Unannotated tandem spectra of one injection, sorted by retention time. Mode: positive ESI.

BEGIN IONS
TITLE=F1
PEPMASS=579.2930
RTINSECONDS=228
534.221 17
517.212 8
511.265 7
441.248 8
440.247 9
365.219 7
343.203 7
326.207 7
314.164 7
309.151 11
288.117 12
283.144 16
273.163 8
263.138 13
244.130 26
231.161 8
230.162 14
230.113 26
229.155 100
229.101 13
215.098 7
213.115 7
212.100 21
202.125 10
183.145 12
181.135 11
169.098 13
132.097 9
END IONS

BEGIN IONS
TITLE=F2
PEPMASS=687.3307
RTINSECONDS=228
685.354 5
647.322 5
619.260 4
553.343 5
534.221 11
472.207 9
441.251 8
440.249 29
423.217 7
395.241 3
344.200 5
343.195 5
341.182 7
326.206 5
288.122 12
244.130 10
230.157 13
230.110 8
229.155 100
217.123 4
217.082 11
215.140 4
215.094 4
213.126 33
212.102 15
211.146 7
186.123 4
116.071 4
END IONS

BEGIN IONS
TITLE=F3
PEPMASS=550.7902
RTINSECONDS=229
512.285 2
399.203 4
366.220 4
365.218 19
360.191 3
338.225 5
337.224 20
263.141 7
252.135 5
245.130 7
236.146 2
235.144 14
231.116 9
230.113 100
217.134 8
213.087 8
211.144 3
183.149 6
155.083 3
136.076 9
133.060 4
END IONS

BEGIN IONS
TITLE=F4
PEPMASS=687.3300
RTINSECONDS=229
685.366 2
619.268 3
601.261 4
553.332 2
534.235 2
472.213 2
441.255 6
440.250 30
423.225 4
385.178 4
354.170 2
343.199 4
341.178 3
309.146 2
288.120 9
230.158 12
230.114 2
229.154 100
217.081 10
213.123 14
212.103 10
183.150 3
END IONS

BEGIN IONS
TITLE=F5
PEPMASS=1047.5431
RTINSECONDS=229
1047.550 100
1045.998 2
1045.014 2
995.459 2
724.397 3
666.315 2
639.348 2
569.341 2
532.270 2
514.316 2
501.316 2
476.207 2
435.182 2
428.214 4
401.232 3
342.186 2
327.184 2
326.208 2
308.120 2
280.140 3
278.107 2
270.114 2
230.113 6
203.107 2
185.048 2
END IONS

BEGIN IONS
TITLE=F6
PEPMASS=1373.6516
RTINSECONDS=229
1373.654 100
1328.601 4
1224.099 4
1201.774 5
935.410 15
934.410 21
916.403 4
758.379 4
553.338 7
440.252 18
END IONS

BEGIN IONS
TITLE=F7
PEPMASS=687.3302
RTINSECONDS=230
648.303 3
647.302 5
619.269 3
601.259 2
553.338 4
534.218 5
516.208 3
472.204 2
441.252 7
440.251 36
423.224 4
343.197 5
309.143 3
288.120 8
230.159 12
230.111 2
229.155 100
217.082 12
213.124 7
212.103 17
189.090 2
END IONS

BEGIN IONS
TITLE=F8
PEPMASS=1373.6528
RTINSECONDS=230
1373.661 100
1369.620 4
1357.600 5
935.447 10
934.414 17
817.377 4
798.276 4
764.320 4
755.390 4
553.343 4
508.204 5
441.260 4
440.249 18
190.093 4
184.117 4
150.100 4
END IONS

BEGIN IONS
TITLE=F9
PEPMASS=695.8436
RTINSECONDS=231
647.302 4
619.277 4
601.252 2
472.201 4
441.249 5
440.249 33
385.167 3
343.197 4
309.142 2
288.119 13
230.160 9
229.155 100
217.082 11
213.123 2
212.102 14
189.088 2
END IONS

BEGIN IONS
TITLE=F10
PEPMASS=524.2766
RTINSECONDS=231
514.211 5
473.279 5
472.290 7
456.260 8
455.254 11
443.317 5
426.709 6
425.709 7
425.206 6
384.154 5
358.216 6
342.182 9
293.074 6
268.114 5
247.132 5
246.113 10
245.114 100
229.156 13
227.101 9
227.028 5
213.125 8
199.142 19
199.102 11
197.131 7
185.166 8
171.147 25
167.122 5
86.096 6
END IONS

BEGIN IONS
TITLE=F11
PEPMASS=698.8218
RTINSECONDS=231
687.838 2
687.334 3
648.297 2
647.305 3
620.283 2
619.292 3
602.270 3
601.253 4
553.326 4
534.251 2
534.216 4
462.229 3
454.191 2
441.254 11
440.250 46
385.171 3
343.194 4
326.190 2
309.153 5
288.119 13
244.139 2
230.158 12
230.113 5
229.154 100
217.083 16
213.111 3
212.105 20
189.084 4
END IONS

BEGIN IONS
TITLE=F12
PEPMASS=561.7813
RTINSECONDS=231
484.292 3
399.202 3
366.216 4
365.217 18
361.200 3
360.190 5
338.223 3
337.224 11
308.209 3
269.167 3
263.139 19
251.143 3
245.126 5
244.131 3
240.172 5
237.155 3
236.146 5
235.144 25
232.114 4
231.119 7
230.114 100
229.153 6
217.131 9
213.084 6
183.149 4
136.076 12
120.082 4
116.069 3
END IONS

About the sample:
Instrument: maXis
This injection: treatment: Tyrosocholic acid; setting: bioreactor; time: 24 h
Dataset: Bile Acid Bioreactor Samples
